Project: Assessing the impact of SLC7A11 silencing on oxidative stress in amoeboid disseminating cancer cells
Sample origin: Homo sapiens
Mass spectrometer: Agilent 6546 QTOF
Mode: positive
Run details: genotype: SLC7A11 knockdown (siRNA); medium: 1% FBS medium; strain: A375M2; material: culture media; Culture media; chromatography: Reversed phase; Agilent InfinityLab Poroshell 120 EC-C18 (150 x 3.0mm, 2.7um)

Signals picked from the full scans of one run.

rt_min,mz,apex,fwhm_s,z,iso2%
12.88,1247.324,7.7e3,5,-,-
12.88,1247.466,7.4e3,5,-,-
12.88,1432.706,6.9e3,4,2,-
12.88,856.130,6.9e3,4,-,-
12.88,1429.008,6.9e3,4,3,-
12.88,1247.609,6.8e3,7,-,-
12.88,1228.021,6.5e3,10,-,-
12.88,1428.862,6.0e3,7,3,-
12.88,953.135,5.6e3,5,-,-
12.90,950.808,2.5e4,6,-,-
12.90,1425.372,2.1e4,7,3,-
12.90,1225.317,2.1e4,7,-,-
12.90,1225.461,1.7e4,6,-,-
12.90,1225.330,1.5e4,6,-,-
12.90,1426.537,1.5e4,6,-,-
12.90,1426.364,1.5e4,7,-,-
12.90,1227.606,1.3e4,6,-,-
12.90,1069.160,1.2e4,6,-,-
12.90,1225.164,1.0e4,5,-,-
12.90,1074.407,9.3e3,5,-,-
12.90,1426.700,9.3e3,6,-,-
12.90,1225.028,9.0e3,5,1,-
12.90,1425.913,8.7e3,9,2,-
12.90,1074.280,8.6e3,5,-,-
12.90,953.362,8.1e3,5,-,-
12.90,1425.197,7.8e3,6,3,-
12.90,1072.032,7.7e3,5,2,-
12.90,1455.190,7.1e3,7,-,-
12.90,1432.027,7.0e3,6,2,-
12.90,1247.301,7.0e3,6,-,-
12.90,1429.045,6.5e3,5,3,-
12.90,1426.868,6.4e3,8,-,-
12.90,1432.516,6.4e3,5,-,-
12.90,1397.015,6.2e3,8,-,-
12.91,291.115,2.4e4,5,-,-
12.91,1070.159,1.7e4,7,-,-
12.91,1247.450,8.6e3,5,-,-
12.91,1225.897,7.6e3,5,-,-
12.91,1228.442,7.6e3,6,-,-
12.91,856.030,7.4e3,5,-,-
12.91,1454.861,7.1e3,7,2,-
12.91,1397.195,6.2e3,5,-,-
12.91,1426.266,6.2e3,5,-,-
12.93,1069.298,1.2e4,6,-,-
12.93,209.113,8.2e3,4,-,-
12.93,416.161,6.6e3,4,-,-
12.95,217.060,1.3e4,11,-,-
12.95,220.039,9.0e3,12,-,-
12.95,1199.263,6.4e3,7,-,-
12.95,1431.852,6.0e3,9,-,-
12.96,230.044,3.6e4,10,-,-
12.96,1183.302,3.0e4,7,1,38
12.96,201.066,3.0e4,10,-,-
12.96,114.035,2.7e4,11,-,-
12.96,619.116,2.5e4,10,1,22
12.96,304.091,1.3e4,11,-,-
12.96,1240.041,7.9e3,8,-,-
12.96,1240.193,7.1e3,15,-,-
12.96,795.072,6.5e3,10,-,-
12.96,184.039,6.1e3,4,-,-
12.98,176.068,1.4e4,10,-,-
12.98,158.024,1.1e4,12,-,-
12.98,257.055,8.9e3,10,-,-
12.98,1240.333,7.8e3,10,-,-
12.98,444.112,7.7e3,7,-,-
12.98,1426.050,6.9e3,5,-,-
12.98,1205.282,6.8e3,5,-,-
12.98,203.078,5.9e3,4,-,-
13.00,1161.319,1.5e4,9,1,48
13.00,1085.294,6.7e3,7,-,-
13.00,1446.724,6.0e3,8,-,-
13.01,425.129,1.0e4,6,-,-
13.01,625.125,6.8e3,10,-,-
13.01,1446.545,6.5e3,9,-,-
13.03,277.136,1.5e4,5,-,-
13.03,1446.872,6.6e3,11,-,-
13.05,523.171,6.9e3,6,-,-
13.05,334.170,6.1e3,4,-,-
13.08,356.151,8.2e3,7,-,-
13.10,371.234,2.8e4,5,-,-
13.20,389.244,8.1e3,12,-,-
13.31,158.958,8.1e3,187,-,-
13.38,338.151,9.7e3,5,-,-
13.40,389.108,6.0e3,4,-,-
13.41,346.253,2.8e4,5,-,-
13.41,367.126,1.2e4,6,-,-
13.41,290.113,1.0e4,5,-,-
13.45,269.131,7.8e3,8,-,-
13.48,190.083,1.1e4,6,-,-
13.50,371.234,1.3e4,6,-,-
13.55,186.019,1.5e4,7,-,-
13.56,285.098,3.8e4,6,1,-
13.56,373.055,3.4e4,6,-,-
13.56,379.063,2.5e4,8,1,-
13.56,307.105,2.1e4,7,-,-
13.56,713.156,1.9e4,6,1,-
13.56,419.051,1.7e4,8,-,-
13.56,354.073,1.6e4,6,2,-
13.56,1041.234,1.4e4,4,1,-
13.56,142.029,1.3e4,7,-,-
13.56,549.007,1.3e4,7,-,-
13.56,253.127,1.3e4,5,-,-
13.56,735.138,1.2e4,5,-,-
13.56,239.075,1.1e4,4,-,-
13.56,707.139,8.7e3,5,-,-
13.56,883.101,8.2e3,5,-,-
13.56,153.997,7.9e3,5,-,-
13.56,181.070,7.8e3,4,-,-
13.56,251.111,7.8e3,4,-,-
13.56,441.603,7.5e3,4,-,-
13.56,345.052,7.1e3,4,-,-
13.58,389.107,1.3e4,4,-,-
13.58,753.143,8.8e3,5,-,-
13.61,320.155,1.8e4,7,-,-
13.71,333.246,1.9e4,6,-,-
13.81,266.168,1.4e4,7,-,-
13.90,471.212,2.8e4,13,1,-
13.90,488.289,7.2e3,5,-,-
13.91,471.176,3.5e4,5,1,-
14.11,102.924,6.0e3,116,-,-
14.16,447.286,1.1e4,13,-,-
14.21,289.136,6.3e3,8,-,-
14.21,160.040,6.0e3,9,-,-
14.23,353.111,9.3e3,10,-,-
14.25,709.187,1.4e4,11,-,-
14.25,335.100,7.2e3,14,-,-
14.25,496.332,6.5e3,33,-,-
14.28,424.105,3.5e4,6,1,-
14.28,514.294,8.9e3,4,-,-
14.30,536.275,1.5e4,5,-,-
14.30,402.123,6.5e3,4,-,-
14.33,242.280,2.2e4,6,-,-
14.35,589.444,1.3e4,8,1,-
14.36,611.426,2.2e4,11,1,-
14.40,518.312,5.6e3,29,-,-
14.46,664.191,3.8e4,6,1,15
14.46,626.237,3.5e4,6,1,-
14.46,183.115,2.4e4,6,-,-
14.46,946.371,1.9e4,5,1,-
14.46,332.595,1.6e4,7,2,-
14.46,323.589,1.5e4,5,-,-
14.46,710.187,1.4e4,7,1,-
14.46,132.093,1.3e4,7,-,-
14.46,1273.450,8.8e3,4,-,-
14.46,481.165,6.4e3,4,-,-
14.48,248.139,3.1e4,6,-,-
14.48,619.296,3.0e4,5,1,-
14.48,257.151,2.4e4,6,-,-
14.48,337.116,1.2e4,6,-,-
14.48,320.136,1.1e4,6,-,-
14.50,299.160,6.1e3,6,-,-
14.53,316.111,1.0e4,6,-,-
14.55,299.106,8.9e3,5,-,-
14.58,539.145,1.1e4,6,-,-
14.66,212.115,6.8e3,5,-,-
14.68,196.905,1.6e4,160,-,-
14.70,320.254,3.4e4,5,1,-
14.70,147.078,1.2e4,5,-,-
14.70,345.082,9.0e3,11,-,-
14.71,336.249,1.5e4,5,-,-
14.71,518.314,6.2e3,27,-,-
14.78,118.919,1.2e4,155,-,-
14.80,557.212,9.1e3,5,-,-
14.85,274.270,2.4e4,6,1,-
14.85,453.205,1.4e4,7,-,-
14.85,313.353,1.2e4,9,-,-
14.86,213.143,1.7e4,7,-,-
14.86,555.198,1.4e4,7,-,-
14.88,338.337,3.1e4,8,1,-
14.88,377.345,1.8e4,7,1,-
14.91,318.296,1.5e4,5,-,-
14.91,340.278,1.1e4,5,-,-
14.91,689.204,6.4e3,25,-,-
14.95,539.147,3.9e4,6,1,-
14.95,1023.357,1.2e4,4,1,-
14.95,501.192,9.2e3,6,-,-
14.95,1037.569,6.2e3,5,1,-
14.95,565.182,6.0e3,6,-,-
14.95,288.286,5.7e3,4,-,-
14.96,214.915,2.1e4,189,-,-
14.98,453.182,7.6e3,6,-,-
15.00,362.321,5.9e3,7,-,-
15.01,384.303,5.9e3,5,-,-
15.01,709.186,5.7e3,29,-,-
15.05,249.218,2.3e4,15,-,-
15.05,335.100,5.7e3,19,-,-
15.08,240.229,7.8e3,6,-,-
15.10,505.328,1.9e4,14,1,-
15.10,365.272,1.7e4,7,-,-
15.10,501.191,8.9e3,10,-,-
15.10,343.291,6.9e3,8,-,-
15.11,399.193,1.6e4,19,-,-
15.13,353.224,9.9e3,8,-,-
15.16,1023.356,1.3e4,8,1,-
15.16,1037.572,7.7e3,7,1,-
15.16,388.131,5.8e3,6,-,-
15.18,539.147,9.8e3,8,-,-
15.20,583.248,6.9e3,6,-,-
15.23,451.223,6.0e3,7,-,-
15.26,353.384,8.5e3,8,-,-
15.31,250.174,1.1e4,11,-,-
15.33,773.265,4.0e4,7,1,13
15.33,397.178,1.4e4,13,1,-
15.33,466.235,1.3e4,6,-,-
15.33,200.235,9.6e3,6,-,-
15.33,733.273,9.2e3,7,1,-
15.33,789.236,6.3e3,6,-,-
15.36,441.203,1.1e4,6,-,-
15.40,261.221,2.2e4,6,-,-
15.40,471.214,7.6e3,25,1,-
15.41,332.327,5.6e3,11,-,-
15.43,436.151,8.1e3,11,-,-
15.43,458.342,8.0e3,5,-,-
15.45,301.071,1.9e4,6,1,-
15.45,279.090,6.9e3,5,-,-
15.46,320.200,1.1e4,6,1,-
15.48,435.149,3.1e4,9,-,-
15.51,638.150,8.1e3,9,1,-
15.51,426.157,8.1e3,6,-,-
15.51,614.173,6.6e3,11,1,-
15.53,684.155,1.8e4,10,1,-
15.56,555.382,5.9e3,37,-,-
15.61,214.250,2.5e4,7,1,-
15.61,1273.451,1.1e4,6,1,32
15.61,626.237,8.8e3,12,1,-
15.61,1163.611,8.8e3,7,1,-
15.63,1162.619,1.6e4,7,1,29
15.63,1178.608,8.8e3,8,1,-
15.66,453.071,3.2e4,5,1,-
15.66,414.295,1.6e4,7,1,-
15.66,367.132,9.1e3,7,-,-
15.68,472.298,3.5e4,6,1,-
15.68,432.305,1.3e4,7,1,-
15.68,494.279,8.1e3,6,1,-
15.71,230.245,4.2e4,6,1,-
15.71,523.174,1.5e4,7,1,-
15.71,547.237,7.6e3,5,-,-
15.73,381.184,2.4e4,9,1,-
15.73,628.337,7.1e3,5,-,-
15.76,236.897,8.1e3,181,-,-
15.76,295.088,5.7e3,5,-,-
15.78,627.642,7.9e3,215,-,-
15.78,387.317,7.7e3,5,-,-
15.81,387.136,8.0e3,7,-,-
15.83,273.088,3.7e4,6,1,-
15.85,435.229,6.5e3,8,-,-
15.90,773.266,2.2e4,7,1,13
15.90,611.239,1.9e4,8,1,-
15.90,409.175,8.6e3,8,-,-
15.93,467.154,2.7e4,6,1,-
15.96,294.236,6.5e3,7,-,-
15.98,158.152,3.3e4,7,1,-
15.98,272.255,1.1e4,8,-,-
15.98,102.090,1.1e4,6,-,-
16.00,563.369,1.3e4,15,1,-
16.00,306.174,7.1e3,17,-,-
16.00,389.179,6.9e3,6,-,-
16.01,363.292,7.8e3,5,-,-
16.01,402.316,7.1e3,6,-,-
16.01,1162.619,6.9e3,17,1,-
16.03,296.179,7.0e3,7,-,-
16.03,363.296,5.9e3,6,-,-
16.05,472.297,6.7e3,7,-,-
16.05,299.016,5.9e3,6,-,-
16.06,247.127,3.2e4,8,1,-
16.06,273.106,1.7e4,8,-,-
16.08,326.374,1.5e4,12,-,-
16.08,341.385,1.3e4,23,1,-
16.08,327.378,5.8e3,9,-,-
16.10,665.197,6.4e3,17,-,-
16.13,277.249,2.3e4,22,1,-
16.15,775.281,1.0e4,8,-,-
16.16,789.240,2.2e4,13,1,20
16.16,555.363,7.3e3,10,-,-
16.18,664.194,1.6e4,15,-,-
16.18,627.652,5.6e3,10,-,-
16.20,538.246,7.7e3,7,1,-
16.20,353.200,7.2e3,7,-,-
16.25,455.220,1.3e4,9,1,-
16.25,271.185,1.1e4,8,-,-
16.26,486.161,7.1e3,5,-,-
16.28,1287.665,6.5e3,8,1,-
16.31,288.918,5.8e3,27,-,-
16.33,353.226,9.9e3,10,1,-
16.33,340.353,8.0e3,5,-,-
16.36,265.102,1.8e4,7,1,-
16.38,339.150,2.0e4,7,1,-
16.38,262.140,8.3e3,7,-,-
16.40,309.127,2.9e4,7,1,-
16.40,277.177,1.7e4,6,1,-
16.41,342.369,5.6e3,7,-,-
16.45,253.261,3.3e4,7,1,-
16.45,555.362,8.8e3,19,-,-
16.46,648.219,1.6e4,9,1,-
16.46,555.381,1.0e4,53,-,-
16.46,104.106,8.4e3,170,-,-
16.48,337.122,2.2e4,14,1,-
16.50,301.253,6.4e3,6,-,-
16.51,393.205,5.8e3,58,-,-
16.56,309.127,2.5e4,6,-,-
16.60,419.236,1.1e4,7,-,-
16.60,409.143,6.4e3,13,-,-
16.61,342.369,8.8e3,6,-,-
16.63,340.354,1.2e4,6,-,-
16.63,489.299,6.7e3,14,1,-
16.65,649.625,7.3e3,148,-,-
16.66,769.296,2.6e4,9,1,12
16.66,555.391,8.9e3,18,-,-
16.68,447.122,8.2e3,6,-,-
16.71,898.312,6.0e3,15,1,-
16.73,299.180,7.9e3,7,-,-
16.76,340.354,1.1e4,6,1,-
16.78,524.366,8.5e3,46,-,-
16.78,335.216,6.8e3,18,-,-
16.80,927.668,7.6e3,9,1,-
16.80,619.194,7.4e3,7,1,-
16.83,311.182,3.6e4,7,1,-
16.83,255.120,3.1e4,7,1,-
16.83,417.139,2.8e4,6,1,-
16.83,419.157,2.1e4,6,1,-
16.83,237.110,2.1e4,7,1,-
16.83,546.347,8.9e3,41,-,-
16.85,355.145,3.9e4,7,1,-
16.85,209.115,2.1e4,6,1,-
16.85,349.131,1.0e4,6,-,-
16.85,554.593,9.0e3,179,-,-
16.85,293.067,6.8e3,7,-,-
16.86,403.195,1.5e4,9,1,-
16.86,515.278,1.2e4,22,-,-
16.86,917.595,6.0e3,12,1,38
16.90,342.370,1.1e4,6,-,-
16.90,290.281,5.9e3,5,-,-
16.91,297.288,7.2e3,5,-,-
16.95,369.185,2.3e4,7,1,-
16.95,340.353,1.8e4,6,1,-
16.95,374.323,1.5e4,6,1,-
16.96,519.170,7.2e3,6,-,-
16.98,277.175,6.6e3,10,-,-
17.00,1069.783,6.2e3,43,-,-
17.01,451.160,3.2e4,6,1,-
17.01,365.310,2.2e4,6,1,-
17.01,449.144,1.3e4,6,-,-
17.01,789.240,8.4e3,7,1,-
17.01,879.711,5.8e3,7,1,-
17.01,343.329,5.8e3,6,-,-
17.03,393.305,9.9e3,8,1,-
17.03,371.323,7.7e3,8,-,-
17.03,537.203,6.0e3,7,-,-
17.08,242.282,2.9e4,7,1,-
17.11,258.277,1.5e4,6,1,-
17.11,569.378,5.8e3,58,-,-
17.11,513.262,5.7e3,15,1,-
17.13,898.315,5.7e3,15,1,-
17.15,373.158,1.3e4,6,1,-
17.16,319.054,1.6e4,9,1,16
17.18,412.317,3.9e4,5,1,6
17.20,122.070,7.0e3,96,-,-
17.21,507.194,1.0e4,8,1,-
17.21,118.085,8.3e3,111,-,-
17.23,256.297,7.2e3,6,-,-
17.25,474.256,4.0e4,7,1,6
17.25,951.590,2.4e4,7,1,24
17.25,342.370,1.9e4,6,1,-
17.25,967.582,8.3e3,7,1,-
17.25,415.207,6.4e3,6,-,-
17.25,827.461,6.2e3,6,1,-
17.28,256.261,7.9e3,29,-,-
17.30,555.383,1.1e4,24,1,-
17.31,617.243,2.4e4,10,1,8
17.31,391.326,1.3e4,6,1,-
17.31,359.143,7.6e3,5,-,-
17.31,905.726,6.0e3,6,1,-
17.35,340.354,1.8e4,6,1,-
17.35,555.365,1.5e4,33,-,-
17.36,555.374,1.4e4,64,-,-
17.36,329.133,1.2e4,6,-,-
17.38,395.164,1.9e4,14,1,-
17.41,393.149,7.4e3,8,-,-
17.41,266.281,6.0e3,8,-,-
17.43,339.151,1.0e4,7,-,-
17.45,339.117,2.4e4,7,1,10
17.45,241.141,1.0e4,6,-,-
17.45,181.120,7.4e3,5,-,-
17.45,135.079,7.2e3,7,-,-
17.45,209.115,5.7e3,6,-,-
17.45,269.135,5.6e3,7,-,-
17.46,453.169,1.8e4,7,1,-
17.46,107.084,7.8e3,8,-,-
17.46,163.074,6.8e3,7,-,-
17.51,321.128,2.6e4,5,1,-
17.51,409.180,1.8e4,12,1,-
17.51,417.140,1.2e4,6,1,-
17.51,305.281,1.1e4,51,1,-
17.55,351.175,6.8e3,5,-,-
17.55,963.496,6.4e3,7,1,-
17.56,335.216,8.7e3,13,-,-
17.58,343.148,8.4e3,8,-,-
17.58,194.116,6.3e3,7,-,-
17.60,919.470,2.4e4,7,1,21
17.60,471.230,6.4e3,7,2,-
